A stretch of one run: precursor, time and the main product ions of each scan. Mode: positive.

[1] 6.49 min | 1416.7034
1416.7092 100
895.4473 59
1042.5292 36
782.3647 34
1025.5043 32
326.1663 32
425.2318 30
783.3711 28
896.4496 27
1170.5728 25
879.4235 24
293.0935 22
665.2866 22
204.0885 22
538.3278 21
440.2090 20
683.2960 20
637.2918 18

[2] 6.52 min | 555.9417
185.1645 100
120.0819 74
325.1342 42
186.1669 38
548.7676 36
244.0922 34
467.2088 31
86.0966 30
410.6613 29
411.1615 28
431.2104 25
363.1367 24
228.1350 23
361.1255 23
532.2345 22
183.1141 22
374.6661 21
550.2507 21

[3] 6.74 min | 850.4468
120.0811 100
136.0763 65
212.1001 61
165.1044 58
185.1321 54
137.0890 51
229.1165 49
327.1978 47
468.2353 47
187.1464 46
240.0949 45
177.1246 44
425.4109 44
284.1959 42
622.0222 41
86.0973 40
326.1700 40
357.1750 39

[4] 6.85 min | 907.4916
120.0805 100
229.1190 96
276.1339 89
258.1070 76
357.1769 70
298.2125 65
375.1884 65
522.2534 58
389.2171 58
183.1120 57
405.1738 49
185.1281 49
326.1711 48
358.1387 46
233.1626 44
118.0836 40
426.2391 39
640.3664 38

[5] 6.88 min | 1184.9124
660.3890 100
887.5179 90
759.4587 79
986.5889 70
474.3270 59
987.5909 58
1099.6654 54
655.3382 51
542.2598 48
147.1121 47
756.3832 47
888.5212 46
373.2736 46
661.3938 46
260.1951 45
1100.6735 41
603.3708 33
228.1332 32

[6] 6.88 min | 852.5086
852.5104 100
217.1305 16
84.0809 16
471.2560 15
187.1467 14
110.0732 14
811.7902 14
119.0471 13
84.0627 13
147.1231 13
361.1369 13
330.1619 13
102.0566 12
412.1988 12
188.0994 11
313.0702 11
632.2693 11
115.0888 11

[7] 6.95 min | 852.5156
852.5075 100
116.0739 16
136.0732 15
120.0781 12
283.1306 11
115.0888 10
655.4060 10
794.5478 9
237.1170 9
277.1205 9
302.1831 9
589.6028 9
269.1324 9
594.7170 9
267.1593 9
749.6624 9
132.9924 8
147.0477 8

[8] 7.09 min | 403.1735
119.0482 100
105.0730 22
120.0514 21
229.9207 17
131.9762 16
91.0558 16
205.1616 16
146.9784 14
99.0480 14
336.9574 14
86.0966 13
243.9332 13
182.9995 13
329.9572 13
110.9605 12
137.0548 12
198.9999 11
280.2237 11

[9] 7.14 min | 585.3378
216.1219 100
123.1145 35
159.0653 25
585.3386 25
217.1250 21
371.2196 12
372.2204 11
242.1380 10
102.0903 8
159.0836 8
174.1259 7
558.0189 7
201.1186 6
95.0502 6
131.1232 6
128.1044 6
176.0939 6
228.1423 6

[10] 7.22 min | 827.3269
425.1562 100
426.1610 19
86.0951 17
203.0539 16
120.0825 13
116.0696 12
177.1024 12
143.1191 8
237.1230 8
427.1656 7
608.9942 7
698.9774 7
154.0571 7
192.0973 7
515.7827 7
668.2395 6
174.0892 6
343.1650 6

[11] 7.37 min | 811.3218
425.1350 100
426.1388 24
409.1602 15
427.1353 13
410.1659 4

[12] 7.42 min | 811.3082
425.1352 100
426.1368 22
427.1291 17
409.1617 11
120.0790 4
155.1226 4
643.9925 4
428.1406 4
130.0599 3
571.3133 3
470.9151 3
563.3097 3
175.9806 3
261.8945 3
584.2124 3
803.7432 3
216.0683 3
422.0394 3

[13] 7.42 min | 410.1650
410.1654 100
164.0742 13
162.0608 12
123.0768 11
296.1064 10
217.0924 10
165.0103 10
157.1076 9
280.1407 9
142.9994 9
330.9549 9
359.2426 9
269.0051 8
221.0034 8
303.8271 8
395.3078 8
118.9474 8
171.9707 8

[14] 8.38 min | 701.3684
701.3702 100
633.4847 10
539.3252 10
213.1321 7
398.8974 7
127.0413 7
696.6346 7
540.3295 7
110.0700 7
401.1283 7
544.5771 7
393.8581 6
394.9914 6
439.7935 6
136.0665 6
188.1075 6
399.1397 6
171.0228 5

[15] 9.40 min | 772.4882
772.4901 100
102.0605 8
602.0410 6
523.2326 5
478.2565 5
420.5114 5
317.0634 5
198.9521 5
223.8290 4
240.0883 4
550.2709 4
423.8983 4
672.3055 4
298.1797 4
374.9367 4
385.8803 4
471.8557 4
254.1620 4

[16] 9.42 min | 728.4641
728.4642 100
622.0381 10
644.0027 8
105.0796 6
720.1247 6
379.8810 6
708.4865 6
104.0690 5
438.2934 5
719.7672 5
166.0871 5
342.8038 5
136.0756 5
712.6846 5
318.9834 5
656.8515 5
287.1444 5
337.1141 5

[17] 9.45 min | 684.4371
684.4369 100
622.0303 36
623.0282 6
598.3356 4
541.0085 4
164.9207 3
153.0566 3
475.9894 3
624.0383 3
115.0596 3
283.0063 3
85.0261 3
445.0711 3
144.0425 3
293.9442 3
675.4695 3
104.1096 3
158.0909 3

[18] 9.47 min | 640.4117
640.4105 100
156.0748 4
159.0749 3
555.5820 3
527.6443 3
638.4431 3
216.0972 3
253.0885 3
128.0449 3
360.9816 3
271.1548 3
312.9959 3
397.9326 3
636.8415 3
273.1590 3
513.2710 3
553.2904 3
637.7852 3

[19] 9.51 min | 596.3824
596.3835 100
338.7882 7
180.0232 6
243.1217 5
77.0402 5
178.0226 5
246.1056 5
232.0873 5
261.1051 5
509.2720 5
459.7757 4
350.6900 4
244.1382 4
213.1059 4
284.1615 4
217.1156 4
188.0583 4
186.0921 4

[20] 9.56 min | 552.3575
552.3557 100
465.2769 10
548.7190 8
358.8468 8
287.1608 7
465.2433 7
398.3534 7
258.9231 7
305.1673 7
133.0978 6
298.1592 6
87.0067 6
232.1147 5
490.9499 5
536.4457 5
155.0699 5
102.0545 5
127.0399 5

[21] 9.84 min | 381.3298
381.3282 100
145.0438 39
129.0483 31
111.0351 25
127.0287 20
363.3144 17
118.9603 16
111.0653 16
130.0565 15
347.2853 13
113.0170 12
293.0282 12
160.0018 12
162.9504 12
169.9895 11
285.9846 11
125.9915 10
156.9855 10

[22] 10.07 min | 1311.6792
552.4986 100
553.5015 47
1311.6711 29
1149.6211 28
261.0356 23
1150.6246 17
162.0787 14
598.1370 14
554.4978 13
437.0707 10
162.1138 9
554.4545 8
210.0806 8
534.5316 8
551.4050 8
263.2636 7
1151.6814 7
813.5435 7

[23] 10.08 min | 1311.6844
552.4956 100
553.5009 48
598.1437 40
1150.6263 20
760.1771 20
1149.6177 19
162.0758 18
261.0357 16
1311.6771 15
280.2657 11
1151.6458 10
162.8132 10
365.0960 10
762.1965 10
600.1434 9
261.1065 9
217.8781 9
143.9781 9

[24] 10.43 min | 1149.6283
552.4973 100
553.5002 31
261.0344 19
598.1335 18
1149.6376 17
554.5059 9
298.2755 8
162.0765 8
599.1371 7
163.0840 5
812.5284 5
534.4844 3
109.0336 3
535.5004 3
437.0706 3
557.4636 3
558.2619 2
264.2454 2

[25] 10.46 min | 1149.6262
552.4984 100
553.5005 42
1149.6255 22
162.0748 22
261.0382 21
598.1375 20
554.5057 7
298.2701 7
599.1370 6
534.4866 3
280.2672 3
437.0662 3
555.5073 2
299.2752 2

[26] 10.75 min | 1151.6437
554.5133 100
555.5164 33
556.5118 22
1151.6372 21
162.0765 16
598.1383 16
261.0382 15
300.2879 9
282.2739 7
599.1470 7
437.0596 7
81.0762 6
554.6443 5
98.9819 5
552.4901 5
357.9849 4
314.2665 4
716.3311 4

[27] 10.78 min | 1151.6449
554.5121 100
555.5149 40
1151.6371 33
261.0339 20
300.2864 16
162.0737 13
598.1388 11
620.1171 10
97.0339 10
552.5007 9
449.3351 9
641.3157 9
977.4608 9
496.4283 8
222.1190 8
144.0617 8
227.1463 8
557.4942 7

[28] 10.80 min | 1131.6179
534.4866 100
516.4762 55
535.4883 44
261.0374 34
162.0757 30
262.2520 28
1131.6158 28
517.4766 25
598.1365 25
599.1369 12
536.4932 11
953.5327 8
952.5434 8
776.5015 7
263.2572 7
777.5066 7
518.4811 7
163.0804 4

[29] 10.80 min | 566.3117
262.2513 100
516.4779 35
263.2575 30
162.0756 26
94.0655 18
261.0371 15
517.4836 15
296.2609 10
310.3113 9
498.4614 9
163.0595 9
245.2205 8
126.0575 6
135.1182 6
114.0522 6
85.0298 5
163.0827 5
108.0853 5

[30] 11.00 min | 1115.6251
518.4884 100
500.4865 26
262.2493 23
261.0432 16
598.1354 15
936.5387 13
263.2548 13
502.4804 12
519.4966 12
162.0739 12
599.1772 11
115.0397 10
917.3746 10
760.5200 9
161.0220 9
280.2636 9
619.3368 9
1113.3726 9

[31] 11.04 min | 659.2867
659.2856 100
639.3100 5
583.2495 4
581.2437 4
582.2444 2
637.3030 2
526.1802 2
391.1627 2
584.2487 2
395.0897 2
339.0305 1
525.1741 1
638.3056 1
295.1138 1
133.0635 1
338.0283 1
393.0951 1
394.0804 1

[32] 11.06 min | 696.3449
659.2865 100
581.2431 61
637.3035 46
638.3089 21
582.2434 21
525.1802 16
337.0216 14
393.0835 9
583.2440 7
526.1902 5
639.3088 4
659.3911 4
660.2899 3
239.0469 3
677.3002 3
283.1098 3
662.2386 3
189.1655 2

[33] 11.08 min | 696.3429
659.2883 100
581.2454 73
637.3060 48
393.0839 30
582.2471 30
525.1931 18
469.1177 17
295.0980 16
638.3005 16
84.9694 15
660.3174 13
526.1844 13
639.3179 12
638.3637 10
147.1138 10
477.4618 10
594.7412 10
677.2908 10

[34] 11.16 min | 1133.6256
536.5014 100
518.4959 40
162.0747 38
261.0369 35
537.5076 33
264.2681 22
598.1429 21
599.1443 19
954.5499 19
519.4930 17
538.5187 15
778.5262 12
265.2730 10
534.4861 8
377.0886 7
464.3109 7
272.2573 7
536.2173 7

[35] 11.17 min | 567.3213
264.2681 100
265.2710 33
518.4930 31
162.0748 27
310.3071 24
261.0370 21
519.4877 16
126.0565 13
80.0465 12
127.0525 12
83.0141 11
109.0295 11
465.0181 10
536.4948 10
278.2466 10
282.2778 10
472.1542 10
96.0844 9

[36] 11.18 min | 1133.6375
536.5027 100
518.4927 90
598.1383 86
537.5032 59
264.2659 52
261.0338 50
162.0744 49
519.4949 43
1133.6416 30
955.5566 17
599.1489 17
954.5601 17
265.2676 16
111.0485 15
778.5328 13
109.1001 12
282.2864 10
338.1118 10

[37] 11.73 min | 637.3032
637.3064 100
449.1476 36
581.2382 22
239.0517 10
369.2017 8
213.1437 7
215.1416 7
581.3417 7
175.1427 7
370.1895 7
615.6657 6
451.1788 6
583.2523 6
217.1158 6
268.1154 6
269.1316 6
582.2345 6
231.0980 5

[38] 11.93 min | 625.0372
622.0273 100
623.0309 42
540.0051 17
558.0142 8
477.9911 6
393.9714 6
541.0060 6
455.9876 4
475.9951 4
413.9745 3
289.9413 3
415.9718 3
351.9571 2
478.9908 2
331.9533 2
559.0171 2

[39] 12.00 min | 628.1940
355.0700 100
223.0632 71
285.0089 59
281.0500 58
299.0587 55
266.9989 50
225.0425 28
371.1005 28
356.0715 27
224.0623 24
359.0298 24
341.0138 21
207.0327 20
357.0633 20
287.0057 18
149.0415 15
415.0414 15
429.0898 15

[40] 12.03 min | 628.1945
355.0697 100
359.0267 92
223.0644 75
299.0600 67
285.0107 58
281.0503 50
225.0429 45
371.0986 38
356.0699 32
224.0632 31
266.9974 28
341.0189 26
167.0512 23
430.0846 20
149.0452 19
286.0107 18
357.0702 17
300.0632 17

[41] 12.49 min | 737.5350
737.5319 100
178.8913 13
599.5412 12
432.8864 12
170.0258 11
204.0779 10
192.1073 9
449.2760 9
144.9150 8
172.1036 8
161.1356 8
597.2066 8
203.0568 7
109.1042 7
735.9029 6
498.8411 6
583.7844 6
200.8583 6

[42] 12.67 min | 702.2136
355.0664 100
299.0629 49
223.0620 44
359.0241 39
225.0454 34
281.0485 32
285.0130 31
341.0188 29
356.0670 28
342.0175 20
357.0672 19
149.0465 17
224.0681 17
267.9990 16
304.0119 15
360.0392 15
371.0991 15
365.1124 14

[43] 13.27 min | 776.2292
355.0686 100
299.0587 37
359.0274 32
371.1026 29
281.0488 28
341.0195 28
356.0690 26
223.0642 26
266.9978 25
357.0621 21
149.0431 18
429.0874 16
285.0082 16
225.0429 13
360.0269 12
343.0157 12
361.0294 11
445.1121 11

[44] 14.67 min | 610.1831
355.0683 100
299.0610 57
221.0856 50
356.0685 49
239.0938 44
285.0099 40
149.0442 36
267.0013 35
281.0530 29
357.0655 27
373.0834 26
167.0524 19
147.0648 18
286.0145 18
283.0498 16
301.0584 15
287.0098 14
359.0389 14

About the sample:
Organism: Solanum tuberosum
Mass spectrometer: maXis Impact
Material: potato tuber
Treatment: Baked
Flesh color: Purple
Method: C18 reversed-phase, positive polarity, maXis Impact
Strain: All Blue
Data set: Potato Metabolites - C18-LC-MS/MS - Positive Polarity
